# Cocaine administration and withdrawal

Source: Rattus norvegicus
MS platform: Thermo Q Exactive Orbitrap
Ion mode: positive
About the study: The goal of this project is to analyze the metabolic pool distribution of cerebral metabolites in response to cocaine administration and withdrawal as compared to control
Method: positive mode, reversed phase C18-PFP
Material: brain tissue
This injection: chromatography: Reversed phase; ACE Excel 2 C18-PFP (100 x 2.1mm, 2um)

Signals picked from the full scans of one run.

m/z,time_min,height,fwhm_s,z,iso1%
146.2,0.51,9.3e5,4,-,-
164.9,0.55,1.3e6,4,-,-
119.1,0.55,6.0e5,4,-,-
178.9,0.55,3.7e5,3,-,-
166.1,0.55,3.7e5,4,-,-
220.8,0.55,3.5e5,4,1,27
234.8,0.55,2.5e5,4,1,23
233.9,0.55,1.9e5,3,-,-
246.8,0.55,1.7e5,4,-,-
90.5,0.55,1.7e5,6,-,-
149.0,0.55,1.4e5,4,-,-
135.1,0.55,1.4e5,3,-,-
150.9,0.55,3.0e6,4,1,18
218.8,0.55,9.8e5,4,-,-
138.9,0.55,6.3e5,4,1,5
232.9,0.55,4.5e5,3,-,-
133.0,0.55,4.3e5,3,1,16
219.9,0.55,3.1e5,3,-,-
176.8,0.55,2.4e5,4,-,-
162.2,0.55,1.9e5,3,-,-
121.1,0.55,1.8e5,4,-,-
159.0,0.55,1.7e5,4,-,-
204.8,0.55,1.5e5,4,-,-
178.2,0.55,1.3e5,8,-,-
123.0,0.56,5.2e6,4,1,14
136.9,0.56,2.1e6,4,-,-
105.1,0.56,8.5e5,4,1,14
166.9,0.56,6.6e5,4,-,-
164.2,0.56,4.2e5,5,-,-
180.8,0.56,2.7e5,4,-,-
103.3,0.57,1.0e6,4,1,13
162.9,0.57,7.2e5,4,-,-
138.0,0.57,4.3e5,4,-,-
89.2,0.57,4.0e5,3,-,-
145.0,0.57,3.2e5,4,-,-
147.1,0.58,2.3e6,2,1,8
81.2,0.60,2.8e5,4,1,11
97.1,0.62,4.6e5,4,-,-
207.0,0.62,3.4e5,3,-,-
258.9,0.62,2.4e5,2,-,-
